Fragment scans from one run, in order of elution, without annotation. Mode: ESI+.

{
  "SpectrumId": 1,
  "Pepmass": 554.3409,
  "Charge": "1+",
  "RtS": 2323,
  "msms": {"117.0661": 7,"129.0558": 6,"207.1144": 100,"221.1147": 17,"233.1913": 2,"311.2728": 8,"325.2058": 7,"415.2846": 3,"441.2762": 8,"469.3972": 2,"495.3445": 2,"496.5361": 3,"519.3031": 40,"535.6953": 5,"536.7684": 25,"537.6015": 28}
}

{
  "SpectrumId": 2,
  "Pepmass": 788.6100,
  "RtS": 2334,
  "msms": {"184.0900": 31,"185.1048": 3,"433.2697": 5,"434.2111": 5,"461.3151": 3,"462.2554": 5,"603.6075": 100,"604.5253": 3,"770.5704": 7,"771.6963": 3}
}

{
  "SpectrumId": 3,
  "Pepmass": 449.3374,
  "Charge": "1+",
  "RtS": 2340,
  "msms": {"109.1428": 2,"123.1449": 5,"139.1242": 3,"169.2185": 2,"205.2089": 3,"267.2515": 2,"307.3508": 2,"317.2714": 3,"321.3834": 3,"323.2750": 2,"335.4102": 4,"344.9182": 3,"347.4104": 2,"361.3862": 4,"363.3238": 3,"364.1981": 2,"365.3220": 4,"375.3782": 3,"377.3016": 6,"389.4482": 9,"391.4793": 7,"393.3858": 4,"403.4609": 8,"405.2860": 3,"407.4359": 3,"408.5001": 3,"417.5024": 2,"421.4034": 3,"430.4227": 3,"431.4282": 100,"432.3281": 12,"433.2443": 8,"440.6805": 3}
}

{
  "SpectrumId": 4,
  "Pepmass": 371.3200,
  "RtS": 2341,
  "msms": {"95.0855": 3,"101.0594": 4,"106.8979": 2,"111.0440": 10,"124.1126": 2,"129.0546": 13,"138.1361": 2,"141.0889": 3,"301.1149": 2,"324.3324": 4,"353.3606": 100}
}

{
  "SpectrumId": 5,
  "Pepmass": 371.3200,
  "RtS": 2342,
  "msms": {"111.0189": 6,"128.9749": 23,"147.0285": 19,"227.1912": 5,"241.1230": 23,"255.1487": 4,"259.1703": 74,"268.3112": 2,"311.3387": 3,"315.2039": 5,"335.3134": 3,"352.4174": 10,"353.3778": 100,"355.1136": 6}
}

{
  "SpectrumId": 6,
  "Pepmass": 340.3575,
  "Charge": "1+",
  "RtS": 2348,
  "msms": {"280.2166": 4,"296.3319": 27,"304.2653": 5,"310.3341": 20,"312.3340": 100,"322.2628": 24,"323.2794": 8}
}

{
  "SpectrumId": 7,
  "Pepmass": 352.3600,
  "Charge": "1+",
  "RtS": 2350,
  "msms": {"111.0967": 3,"123.1225": 2,"125.1570": 3,"140.0858": 2,"152.1764": 2,"166.2065": 2,"179.1586": 2,"184.2267": 9,"193.0871": 3,"194.2163": 3,"198.1950": 10,"204.2125": 3,"208.2512": 2,"211.1584": 2,"212.2583": 12,"222.2248": 6,"226.2058": 13,"240.2124": 18,"246.2288": 2,"253.2277": 2,"264.9755": 3,"267.0451": 2,"268.2406": 15,"282.2812": 15,"293.2426": 3,"294.2444": 2,"306.3711": 8,"308.3110": 2,"316.3238": 3,"317.3618": 3,"324.2504": 11,"331.0096": 2,"334.3640": 69,"335.3488": 16,"343.4013": 2,"352.3597": 100}
}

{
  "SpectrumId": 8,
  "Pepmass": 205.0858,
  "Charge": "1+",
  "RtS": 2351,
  "msms": {"138.9916": 84,"149.1310": 100,"155.0200": 69,"162.1778": 62,"187.0495": 58,"187.9230": 94}
}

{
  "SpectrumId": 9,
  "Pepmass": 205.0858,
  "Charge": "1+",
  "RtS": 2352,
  "msms": {"93.1204": 5,"95.1211": 11,"149.0845": 100,"162.0180": 6,"162.9253": 9,"169.0307": 5,"177.1124": 4}
}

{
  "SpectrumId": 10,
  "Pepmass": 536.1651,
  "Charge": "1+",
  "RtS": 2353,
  "msms": {"117.0699": 3,"149.0446": 48,"167.0551": 17,"221.0841": 9,"223.0632": 10,"225.0425": 3,"239.0946": 8,"281.0507": 53,"299.0613": 100,"326.9648": 4,"341.0173": 7,"344.9759": 21,"355.0704": 3,"359.0280": 16,"415.0359": 42,"503.1085": 3}
}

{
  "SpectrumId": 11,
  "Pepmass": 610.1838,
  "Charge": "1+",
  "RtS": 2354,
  "msms": {"149.0446": 16,"167.0553": 5,"184.0730": 3,"221.0841": 23,"225.0423": 2,"239.0946": 16,"266.9980": 2,"281.0507": 11,"285.0091": 28,"299.0612": 23,"344.9763": 5,"355.0695": 100,"373.0802": 2,"400.9840": 10,"415.0356": 10,"418.9945": 7,"489.0544": 3}
}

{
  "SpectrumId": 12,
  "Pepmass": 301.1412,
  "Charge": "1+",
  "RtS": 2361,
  "msms": {"98.0994": 15,"117.1209": 23,"123.0537": 18,"126.1555": 10,"144.9726": 15,"151.0289": 24,"165.0192": 20,"175.1851": 34,"187.1721": 9,"191.2275": 8,"197.7681": 10,"201.2466": 19,"205.1983": 31,"212.1216": 10,"216.1637": 34,"217.2457": 14,"219.1754": 23,"222.1884": 10,"225.2527": 13,"226.2607": 12,"239.2688": 9,"240.2740": 100,"241.1539": 63,"243.1448": 16,"247.1768": 8,"248.3128": 13,"254.1555": 10,"255.2574": 34,"257.1784": 44,"257.9060": 20,"259.3098": 13,"265.1311": 14,"272.1935": 10,"275.1026": 9,"284.2429": 29,"284.9433": 27}
}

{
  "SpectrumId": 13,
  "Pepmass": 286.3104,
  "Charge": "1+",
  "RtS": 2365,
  "msms": {"108.1394": 3,"135.9246": 5,"141.9541": 8,"143.1067": 4,"145.1241": 4,"155.1127": 10,"156.1407": 3,"160.9720": 3,"170.1912": 3,"171.1398": 5,"177.0061": 12,"191.1653": 4,"197.1758": 7,"205.1492": 3,"212.0696": 3,"213.1393": 4,"221.2829": 3,"224.9791": 6,"226.0927": 22,"227.2261": 10,"230.2122": 5,"236.2050": 3,"241.2909": 4,"243.1425": 9,"244.1454": 25,"245.1058": 2,"249.9851": 5,"251.0620": 9,"256.2791": 4,"259.0932": 6,"268.2409": 100,"269.1559": 83,"270.1075": 5}
}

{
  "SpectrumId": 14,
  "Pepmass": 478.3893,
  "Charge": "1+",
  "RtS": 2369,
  "msms": {"300.3226": 100,"391.2217": 2,"393.3192": 2,"418.2662": 4,"419.3085": 4,"420.1999": 2,"434.3592": 2,"443.3876": 3,"459.3642": 5,"460.3468": 35,"461.3016": 23}
}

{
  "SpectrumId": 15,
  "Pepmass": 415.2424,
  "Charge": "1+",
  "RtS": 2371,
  "msms": {"117.0682": 18,"129.0527": 9,"131.0781": 24,"132.0234": 3,"133.1041": 3,"167.1469": 6,"193.1636": 9,"195.1919": 3,"205.2169": 2,"207.1699": 70,"221.1909": 4,"233.2420": 12,"271.3326": 3,"280.3485": 2,"283.2225": 3,"285.2561": 9,"297.2820": 3,"299.3274": 3,"301.1573": 3,"302.2448": 4,"311.2702": 100,"327.2432": 5,"337.2427": 44,"341.3149": 5,"355.2043": 7,"357.3062": 5,"359.3530": 4,"371.3717": 3,"379.3948": 3,"387.3409": 3,"397.2562": 41,"398.4548": 12}
}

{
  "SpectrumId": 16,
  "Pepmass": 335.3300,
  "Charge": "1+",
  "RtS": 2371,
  "msms": {"93.0701": 6,"95.0855": 43,"97.0649": 31,"97.1012": 32,"99.0807": 4,"107.0856": 26,"109.1012": 74,"111.0804": 14,"111.1168": 27,"119.0855": 4,"121.1012": 37,"123.0806": 8,"123.1167": 79,"125.0960": 44,"125.1322": 10,"128.9538": 3,"135.1167": 24,"137.0965": 4,"137.1325": 27,"139.1113": 16,"149.1323": 38,"151.1480": 15,"153.1279": 4,"163.1481": 14,"164.9203": 5,"165.1641": 9,"167.1428": 28,"177.1636": 12,"179.1805": 4,"181.1594": 7,"191.1793": 31,"209.1886": 4,"272.7740": 3,"286.2055": 3,"317.3196": 15,"335.3333": 100}
}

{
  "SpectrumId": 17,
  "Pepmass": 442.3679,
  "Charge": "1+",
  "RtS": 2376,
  "msms": {"131.0220": 8,"313.1236": 31,"330.2624": 6,"357.1025": 13,"358.3910": 4,"366.3555": 3,"367.1304": 3,"367.9681": 2,"369.1261": 100,"369.7443": 2,"382.2416": 5,"383.3039": 5,"384.4246": 3,"406.2421": 3,"407.3286": 3,"424.3115": 24,"425.3115": 19}
}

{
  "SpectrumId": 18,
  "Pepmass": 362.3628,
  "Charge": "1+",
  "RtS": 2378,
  "msms": {"95.0857": 62,"99.0435": 100,"109.1009": 80,"123.1186": 33,"142.0419": 38,"149.1304": 35,"178.0143": 39,"235.8012": 33,"261.2300": 35,"344.2942": 40,"344.3330": 37,"350.3509": 31}
}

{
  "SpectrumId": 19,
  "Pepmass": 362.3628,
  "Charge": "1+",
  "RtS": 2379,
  "msms": {"113.0807": 7,"115.1114": 4,"149.1517": 4,"157.1381": 12,"171.1643": 5,"181.0848": 8,"198.9926": 6,"207.2001": 6,"232.2919": 5,"233.2473": 7,"246.2406": 6,"259.2315": 4,"263.2519": 5,"275.1949": 4,"277.0714": 14,"278.1497": 7,"285.2280": 10,"290.1950": 4,"299.2413": 5,"302.2845": 18,"303.2533": 5,"304.3442": 8,"305.2775": 5,"307.1586": 6,"316.3415": 6,"317.8378": 6,"319.0733": 13,"320.2325": 9,"320.9380": 5,"321.7228": 4,"326.3744": 9,"327.3087": 10,"328.2671": 6,"344.3268": 78,"345.2874": 100,"346.3687": 8}
}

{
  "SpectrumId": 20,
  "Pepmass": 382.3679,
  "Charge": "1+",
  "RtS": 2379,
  "msms": {"95.0855": 21,"97.1010": 18,"98.0963": 9,"99.0801": 7,"99.8627": 3,"100.0755": 4,"104.0472": 3,"109.1013": 16,"111.1167": 8,"113.0597": 6,"121.1015": 6,"123.1166": 10,"135.1170": 6,"137.1336": 3,"270.2814": 6,"282.3150": 34,"298.3106": 23,"300.2314": 4,"308.9999": 4,"310.3108": 4,"312.0204": 3,"312.3264": 5,"321.3130": 8,"322.3463": 52,"323.3302": 49,"336.3615": 8,"340.3576": 14,"341.2339": 8,"348.6830": 4,"352.3571": 22,"354.3730": 12,"364.3578": 59,"365.3397": 14,"379.7412": 3,"382.3707": 100}
}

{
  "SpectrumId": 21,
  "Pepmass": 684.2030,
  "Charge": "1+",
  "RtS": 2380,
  "msms": {"149.0446": 28,"155.0101": 4,"167.0553": 6,"211.0360": 3,"221.0839": 29,"223.0628": 6,"225.0424": 29,"239.0945": 20,"281.0508": 10,"285.0093": 17,"295.1033": 2,"299.0612": 16,"341.0171": 41,"355.0694": 56,"359.0279": 100,"400.9847": 11,"418.9952": 6,"429.0880": 36,"475.0034": 6,"489.0574": 2,"552.6057": 5}
}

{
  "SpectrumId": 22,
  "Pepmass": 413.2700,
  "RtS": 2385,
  "msms": {"129.1046": 6,"131.1194": 5,"189.0977": 6,"205.2300": 4,"239.2495": 4,"245.2271": 14,"255.1833": 17,"267.2625": 4,"269.3260": 16,"273.3414": 3,"279.2939": 27,"283.2255": 9,"287.2443": 10,"295.2667": 5,"299.1717": 4,"301.1748": 83,"302.2521": 10,"309.1730": 6,"313.1903": 12,"325.3480": 5,"327.2856": 3,"329.1591": 5,"335.2977": 8,"339.3370": 6,"353.3235": 11,"355.2193": 8,"356.1960": 5,"357.3524": 18,"367.3972": 5,"371.0840": 5,"377.2987": 4,"378.4096": 4,"395.3664": 100,"396.3335": 26,"397.0806": 6,"404.6957": 4}
}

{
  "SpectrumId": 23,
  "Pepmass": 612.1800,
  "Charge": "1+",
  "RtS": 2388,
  "msms": {"146.9813": 8,"149.0446": 59,"150.0436": 7,"151.0413": 14,"167.0548": 19,"221.0841": 51,"222.0842": 14,"223.0802": 22,"225.0417": 11,"239.0942": 35,"240.0950": 12,"241.0909": 13,"266.9987": 11,"268.9939": 7,"281.0508": 24,"282.0504": 11,"283.0482": 21,"285.0091": 80,"286.0096": 35,"287.0063": 65,"299.0611": 42,"300.0627": 17,"301.0584": 37,"344.9786": 8,"346.9734": 15,"355.0695": 60,"356.0691": 42,"357.0668": 100,"400.9824": 9,"401.9857": 9,"402.9820": 36,"417.0345": 7,"418.9927": 7,"419.9969": 6,"420.9932": 25,"487.4331": 9}
}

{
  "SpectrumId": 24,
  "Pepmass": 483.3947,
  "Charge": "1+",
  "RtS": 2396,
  "msms": {"109.1005": 63,"133.0856": 52,"161.7952": 32,"179.2078": 31,"181.0613": 34,"213.1088": 88,"235.9626": 31,"276.8643": 33,"311.1468": 34,"363.0816": 37,"377.2120": 33,"446.1812": 87,"447.1877": 100,"448.1823": 54,"460.8200": 34,"465.2323": 91}
}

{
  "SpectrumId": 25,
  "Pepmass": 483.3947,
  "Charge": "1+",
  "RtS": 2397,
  "msms": {"227.2361": 4,"253.1817": 4,"283.3077": 7,"297.2395": 5,"309.3099": 5,"337.3935": 4,"341.3854": 4,"344.7032": 5,"349.2280": 3,"353.3443": 11,"367.2894": 5,"372.3391": 4,"383.2454": 4,"385.2759": 4,"395.4149": 7,"399.1507": 14,"405.4300": 4,"410.3959": 4,"423.4137": 30,"425.4246": 16,"426.2031": 5,"427.3502": 9,"428.3889": 4,"429.3716": 4,"437.4740": 9,"440.5197": 4,"442.3658": 5,"445.2677": 5,"446.3328": 9,"447.5113": 12,"448.4804": 8,"451.3618": 5,"456.4628": 5,"465.3126": 100,"466.4506": 68,"474.8656": 9}
}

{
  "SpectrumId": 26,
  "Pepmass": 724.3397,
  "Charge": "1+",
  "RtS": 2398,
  "msms": {"184.0440": 5,"325.2492": 5,"339.2580": 5,"356.2458": 7,"467.3157": 6,"496.6579": 8,"497.4545": 13,"498.4584": 7,"516.7727": 6,"536.3863": 6,"539.5967": 7,"577.7069": 6,"581.2084": 5,"593.7538": 7,"599.6396": 31,"600.5818": 18,"601.5957": 6,"607.5048": 6,"625.6151": 45,"626.5071": 20,"630.4371": 7,"637.5779": 12,"640.4023": 6,"648.5957": 14,"661.3821": 7,"662.2288": 6,"664.4675": 12,"666.5388": 14,"667.4191": 5,"680.3130": 11,"681.5208": 17,"689.5543": 15,"694.8671": 10,"705.5565": 23,"706.6401": 100,"707.5651": 48}
}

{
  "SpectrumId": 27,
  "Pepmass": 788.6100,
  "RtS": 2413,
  "msms": {"183.9857": 24,"429.2443": 5,"434.2572": 2,"435.2252": 4,"461.2903": 6,"462.2774": 2,"481.2162": 7,"603.5614": 100,"604.5590": 3,"669.6567": 2,"770.4017": 3,"771.5872": 4}
}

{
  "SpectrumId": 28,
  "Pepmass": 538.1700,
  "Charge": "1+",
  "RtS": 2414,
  "msms": {"117.0701": 4,"147.0659": 4,"149.0446": 76,"150.0430": 10,"151.0412": 22,"167.0551": 26,"168.0541": 3,"169.0519": 5,"195.0796": 2,"221.0846": 10,"222.0843": 3,"223.0660": 9,"224.0638": 3,"225.0583": 8,"239.0939": 8,"240.0950": 3,"241.0905": 4,"281.0508": 47,"282.0505": 23,"283.0478": 49,"299.0611": 81,"300.0615": 38,"301.0583": 100,"328.9616": 5,"341.0156": 3,"343.0153": 9,"344.9754": 11,"345.9761": 9,"346.9739": 34,"357.0684": 3,"359.0267": 8,"360.0278": 4,"361.0252": 20,"415.0369": 9,"416.0380": 10,"417.0342": 67}
}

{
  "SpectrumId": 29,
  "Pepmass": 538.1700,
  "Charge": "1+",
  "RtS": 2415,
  "msms": {"281.0041": 8,"282.0449": 4,"283.0448": 11,"505.0908": 40,"519.5847": 4,"521.0965": 100}
}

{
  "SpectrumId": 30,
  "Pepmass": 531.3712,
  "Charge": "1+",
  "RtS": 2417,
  "msms": {"185.1606": 6,"187.1588": 6,"252.0972": 5,"264.9112": 4,"309.2105": 6,"383.3096": 10,"385.1955": 8,"399.2140": 8,"400.4190": 5,"403.4133": 4,"405.3620": 5,"410.3983": 5,"411.3644": 5,"415.3170": 5,"427.4994": 6,"428.3904": 6,"433.2271": 5,"437.3072": 5,"443.0549": 5,"446.2821": 6,"453.4102": 6,"457.1963": 11,"471.3166": 21,"473.4410": 29,"475.2937": 33,"485.1068": 6,"486.5210": 4,"487.3291": 8,"488.5157": 4,"495.5009": 10,"496.5153": 6,"499.5722": 6,"501.3856": 8,"513.3385": 100,"514.3253": 23,"523.0733": 4}
}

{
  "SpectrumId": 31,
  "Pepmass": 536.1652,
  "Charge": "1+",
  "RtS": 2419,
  "msms": {"117.0699": 2,"149.0446": 49,"167.0551": 15,"221.0840": 10,"223.0632": 10,"225.0422": 3,"239.0946": 7,"281.0507": 54,"299.0612": 100,"326.9651": 4,"341.0168": 7,"344.9760": 20,"355.0691": 2,"359.0279": 16,"415.0359": 45,"503.1046": 3}
}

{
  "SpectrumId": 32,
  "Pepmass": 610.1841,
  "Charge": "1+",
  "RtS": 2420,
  "msms": {"146.9814": 6,"147.0654": 2,"149.0447": 46,"167.0552": 15,"221.0841": 50,"225.0427": 8,"239.0946": 37,"266.9984": 10,"268.9777": 4,"281.0508": 27,"285.0092": 100,"299.0613": 53,"326.9647": 3,"339.0375": 3,"344.9760": 16,"355.0696": 99,"359.0281": 4,"400.9842": 23,"415.0363": 8,"418.9947": 18,"486.4269": 5}
}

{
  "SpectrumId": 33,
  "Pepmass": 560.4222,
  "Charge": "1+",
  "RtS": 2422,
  "msms": {"179.1061": 5,"222.2408": 6,"223.1633": 5,"291.1820": 6,"297.2482": 5,"311.3340": 10,"313.2377": 5,"319.2653": 6,"337.3942": 5,"341.1071": 7,"354.0525": 6,"403.1250": 9,"411.4004": 6,"428.3527": 8,"441.4081": 11,"442.3340": 15,"473.3754": 53,"474.7042": 9,"475.4344": 10,"483.3283": 14,"486.4927": 5,"500.5919": 10,"501.5898": 7,"502.4428": 22,"503.5875": 6,"504.3020": 19,"509.4395": 7,"514.4130": 6,"516.4113": 5,"517.4399": 9,"524.4172": 5,"525.3634": 14,"532.3634": 8,"541.8242": 30,"542.4872": 100,"543.3610": 81}
}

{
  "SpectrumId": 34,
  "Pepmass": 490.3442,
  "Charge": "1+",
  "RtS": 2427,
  "msms": {"221.2333": 5,"252.2790": 6,"323.1001": 4,"329.2108": 8,"340.2180": 10,"342.3788": 4,"343.3011": 5,"350.2084": 4,"359.4367": 5,"360.9752": 4,"371.4590": 17,"373.7147": 4,"389.3665": 8,"400.4036": 4,"401.3291": 12,"402.2026": 8,"403.1962": 9,"405.3720": 16,"413.2557": 7,"417.3208": 11,"419.8119": 9,"420.4662": 7,"427.4757": 9,"430.2595": 18,"431.3714": 11,"432.4550": 19,"434.3351": 7,"446.3895": 15,"447.2503": 6,"454.4106": 6,"455.3198": 19,"462.5631": 5,"472.4205": 93,"473.3134": 100,"474.2628": 9,"482.4619": 5}
}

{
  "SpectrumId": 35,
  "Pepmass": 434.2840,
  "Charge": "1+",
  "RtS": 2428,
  "msms": {"105.0045": 27,"233.1148": 11,"235.1863": 24,"311.1422": 100,"312.0154": 3,"321.0037": 3,"322.9550": 3,"339.1603": 3,"376.3140": 2,"415.7204": 2,"416.3640": 8,"417.2211": 6}
}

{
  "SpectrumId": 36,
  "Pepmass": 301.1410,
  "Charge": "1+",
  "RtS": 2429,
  "msms": {"99.1281": 3,"121.1620": 2,"153.0139": 3,"161.0806": 2,"171.0352": 3,"175.1619": 3,"177.1204": 8,"179.0160": 3,"201.1035": 5,"203.1380": 3,"213.1484": 9,"217.1858": 3,"224.1114": 3,"227.0254": 14,"241.1168": 17,"243.0937": 4,"245.2606": 13,"255.1427": 10,"257.1509": 6,"258.1208": 4,"259.1768": 6,"265.3027": 8,"266.2559": 6,"270.9908": 7,"283.1888": 100,"284.1664": 15}
}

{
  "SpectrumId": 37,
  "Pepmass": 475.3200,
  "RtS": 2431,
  "msms": {"306.1323": 4,"307.1355": 2,"361.1927": 13,"362.1957": 64,"363.1985": 100,"418.2574": 22,"419.2613": 90,"475.3230": 25}
}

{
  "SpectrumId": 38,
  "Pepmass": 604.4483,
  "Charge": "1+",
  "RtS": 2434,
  "msms": {"132.0952": 100,"185.1316": 5,"220.1645": 4,"291.3121": 4,"341.3434": 5,"342.4223": 7,"349.2701": 4,"385.4467": 6,"401.3800": 16,"403.4382": 5,"406.4925": 5,"410.3233": 9,"415.7024": 5,"473.4651": 9,"474.1839": 6,"483.3543": 5,"492.1060": 9,"493.9002": 7,"500.7635": 5,"518.5950": 6,"519.5822": 12,"526.8123": 8,"541.5183": 5,"544.5364": 12,"545.3555": 9,"546.5699": 15,"547.5098": 5,"548.5126": 5,"551.6719": 4,"560.5822": 9,"567.2985": 6,"568.4127": 12,"569.3666": 7,"585.8486": 7,"586.5667": 96,"587.3972": 73}
}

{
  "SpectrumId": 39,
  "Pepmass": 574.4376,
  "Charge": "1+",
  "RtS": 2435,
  "msms": {"245.2102": 5,"263.1357": 6,"291.3274": 9,"301.1996": 10,"311.3701": 39,"323.0259": 11,"339.2152": 7,"409.9659": 5,"414.2494": 5,"447.4587": 8,"455.2739": 5,"457.8085": 6,"461.2540": 6,"462.3114": 6,"473.2982": 25,"473.9778": 6,"486.5411": 6,"487.4028": 6,"489.4331": 16,"497.4390": 7,"514.3071": 12,"515.5963": 13,"516.4439": 21,"518.5029": 13,"519.3067": 13,"528.4743": 6,"530.3878": 15,"538.5461": 10,"539.4972": 20,"542.4475": 16,"544.4594": 7,"546.5941": 5,"556.4607": 100,"557.4399": 56,"565.1962": 7,"566.2845": 5}
}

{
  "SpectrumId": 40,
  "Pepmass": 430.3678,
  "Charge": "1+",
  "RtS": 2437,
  "msms": {"111.0160": 3,"149.1378": 3,"177.1658": 6,"181.1388": 4,"208.9948": 17,"210.9483": 4,"244.2165": 3,"297.2693": 4,"304.3321": 7,"309.2535": 3,"311.3138": 73,"312.2828": 5,"318.9173": 52,"320.0514": 9,"320.9135": 100,"341.1476": 27,"342.0846": 54,"343.1290": 14,"344.9016": 14,"346.1991": 3,"349.2222": 3,"353.3481": 4,"355.8953": 2,"368.2943": 4,"370.3276": 6,"372.3407": 8,"374.2766": 6,"386.7111": 8,"388.4566": 3,"394.3436": 10,"395.3262": 5,"407.7620": 4,"412.5013": 53,"413.3450": 69,"414.0136": 3,"421.7021": 3}
}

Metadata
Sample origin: Homo sapiens
Acquired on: LTQ Orbitrap Velos
Sample: method: lipidomics, positive mode, LC-MS/MS, LTQ Orbitrap Velos; material: primary human airway epithelial cells; treatment: icMERS-CoV infection; time: 0 h; extract: MPLEx chloroform/methanol, lipid phase
Study: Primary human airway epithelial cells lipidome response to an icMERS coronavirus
